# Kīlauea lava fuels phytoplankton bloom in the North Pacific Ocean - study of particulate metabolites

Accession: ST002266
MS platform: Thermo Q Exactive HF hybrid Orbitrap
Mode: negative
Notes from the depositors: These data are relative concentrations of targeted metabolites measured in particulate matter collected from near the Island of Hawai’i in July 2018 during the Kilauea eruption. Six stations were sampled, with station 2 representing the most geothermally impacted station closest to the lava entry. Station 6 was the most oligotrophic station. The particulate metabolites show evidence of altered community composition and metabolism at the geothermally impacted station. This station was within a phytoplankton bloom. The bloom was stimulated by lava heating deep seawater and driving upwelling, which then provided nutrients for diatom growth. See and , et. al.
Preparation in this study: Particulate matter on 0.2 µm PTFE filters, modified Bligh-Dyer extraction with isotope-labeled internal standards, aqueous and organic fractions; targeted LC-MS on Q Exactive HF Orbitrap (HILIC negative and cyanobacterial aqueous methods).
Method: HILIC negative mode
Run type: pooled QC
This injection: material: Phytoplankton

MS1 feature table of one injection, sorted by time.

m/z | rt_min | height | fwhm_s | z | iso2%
320.886 | 19.83 | 9.3e4 | 7 | - | -
138.019 | 19.83 | 8.8e4 | 38 | - | -
149.962 | 19.85 | 1.8e5 | 33 | - | -
250.923 | 19.85 | 1.3e5 | 7 | - | -
171.138 | 19.85 | 9.4e4 | 78 | - | -
371.859 | 19.85 | 5.3e4 | 10 | - | -
60.967 | 19.88 | 1.2e5 | 16 | - | -
560.876 | 19.88 | 1.0e5 | 10 | - | -
61.017 | 19.89 | 2.6e5 | 6 | - | -
60.967 | 19.89 | 1.4e5 | 11 | - | -
60.978 | 19.89 | 1.1e5 | 34 | - | -
99.925 | 19.92 | 8.0e4 | 27 | - | -
127.896 | 19.94 | 1.3e5 | 69 | - | -
60.974 | 19.98 | 1.1e5 | 12 | - | -
61.010 | 19.98 | 1.0e5 | 58 | - | -
224.878 | 20.00 | 9.1e4 | 7 | - | -
213.074 | 20.02 | 2.5e5 | 8 | - | -
60.980 | 20.02 | 1.1e5 | 10 | - | -
133.051 | 20.05 | 9.5e4 | 17 | - | -
157.012 | 20.05 | 7.7e4 | 17 | - | -
237.125 | 20.05 | 7.6e4 | 6 | - | -
121.051 | 20.09 | 2.6e5 | 14 | - | -
131.035 | 20.09 | 2.3e5 | 10 | - | -
118.040 | 20.09 | 1.8e5 | 6 | - | -
61.036 | 20.09 | 1.7e5 | 22 | - | -
171.067 | 20.09 | 1.5e5 | 13 | - | -
136.051 | 20.09 | 1.4e5 | 10 | - | -
130.040 | 20.09 | 1.3e5 | 18 | - | -
157.051 | 20.09 | 1.3e5 | 10 | - | -
218.970 | 20.09 | 9.9e4 | 17 | - | -
186.078 | 20.09 | 9.4e4 | 12 | - | -
65.013 | 20.11 | 2.8e5 | 7 | - | -
148.051 | 20.11 | 2.1e5 | 7 | - | -
82.029 | 20.11 | 2.0e5 | 8 | - | -
150.066 | 20.11 | 1.0e5 | 10 | - | -
134.960 | 20.11 | 8.0e4 | 26 | - | -
60.869 | 20.12 | 2.5e5 | 6 | - | -
346.872 | 20.12 | 2.2e5 | 116 | - | -
224.878 | 20.12 | 7.2e4 | 10 | - | -
61.004 | 20.14 | 1.4e5 | 11 | - | -
60.957 | 20.15 | 1.9e5 | 38 | - | -
175.062 | 20.15 | 8.0e4 | 7 | - | -
271.901 | 20.17 | 7.2e4 | 6 | - | -
61.027 | 20.18 | 2.0e5 | 18 | - | -
60.974 | 20.18 | 9.9e4 | 12 | - | -
237.125 | 20.20 | 7.5e4 | 17 | - | -
60.979 | 20.26 | 1.3e5 | 12 | - | -
190.918 | 20.26 | 1.2e5 | 78 | - | -
228.070 | 20.26 | 1.2e5 | 32 | - | -
234.947 | 20.26 | 9.4e4 | 6 | - | -
184.937 | 20.26 | 8.9e4 | 12 | - | -
99.925 | 20.28 | 8.2e4 | 18 | - | -
95.979 | 20.29 | 9.2e4 | 30 | - | -
214.080 | 20.31 | 2.6e5 | 34 | - | -
60.947 | 20.31 | 2.0e5 | 24 | - | -
270.066 | 20.31 | 9.9e4 | 11 | - | -
148.051 | 20.32 | 3.0e5 | 6 | - | -
131.035 | 20.32 | 2.3e5 | 6 | - | -
136.051 | 20.32 | 2.3e5 | 4 | - | -
120.056 | 20.32 | 1.7e5 | 25 | - | -
105.045 | 20.32 | 1.3e5 | 12 | - | -
81.045 | 20.32 | 1.3e5 | 25 | - | -
250.963 | 20.32 | 7.0e4 | 9 | - | -
156.000 | 20.34 | 1.4e5 | 23 | - | -
98.024 | 20.34 | 1.0e5 | 31 | - | -
224.877 | 20.35 | 8.0e4 | 6 | - | -
212.835 | 20.35 | 7.9e4 | 6 | - | -
157.011 | 20.37 | 7.4e4 | 15 | - | -
138.913 | 20.37 | 5.5e4 | 7 | - | -
227.695 | 20.38 | 1.4e5 | 47 | - | -
87.008 | 20.40 | 8.3e4 | 23 | - | -
171.138 | 20.41 | 8.1e4 | 31 | - | -
215.937 | 20.43 | 8.6e4 | 6 | - | -
117.018 | 20.43 | 6.7e4 | 5 | - | -
348.913 | 20.43 | 5.7e4 | 7 | - | -
214.833 | 20.45 | 8.6e4 | 11 | - | -
75.008 | 20.46 | 1.4e5 | 19 | - | -
92.959 | 20.49 | 6.9e4 | 17 | - | -
61.998 | 20.52 | 1.3e5 | 7 | - | -
65.013 | 20.57 | 2.7e5 | 9 | - | -
145.051 | 20.57 | 1.9e5 | 14 | - | -
92.024 | 20.57 | 1.7e5 | 9 | - | -
148.051 | 20.57 | 1.6e5 | 6 | - | -
136.051 | 20.57 | 1.6e5 | 18 | - | -
81.045 | 20.57 | 1.3e5 | 13 | - | -
82.040 | 20.57 | 1.2e5 | 6 | - | -
60.980 | 20.57 | 1.1e5 | 13 | - | -
157.051 | 20.57 | 9.4e4 | 6 | - | -
150.066 | 20.57 | 8.2e4 | 11 | - | -
91.029 | 20.58 | 2.5e5 | 6 | - | -
66.009 | 20.58 | 1.7e5 | 11 | - | -
134.035 | 20.58 | 1.1e5 | 20 | - | -
123.055 | 20.58 | 1.0e5 | 12 | - | -
111.019 | 20.58 | 1.0e5 | 27 | - | -
157.012 | 20.58 | 7.2e4 | 9 | - | -
328.906 | 20.60 | 9.5e4 | 19 | - | -
129.091 | 20.60 | 7.5e4 | 31 | - | -
139.937 | 20.60 | 6.8e4 | 6 | - | -
212.835 | 20.60 | 6.2e4 | 9 | - | -
61.009 | 20.61 | 1.5e5 | 12 | - | -
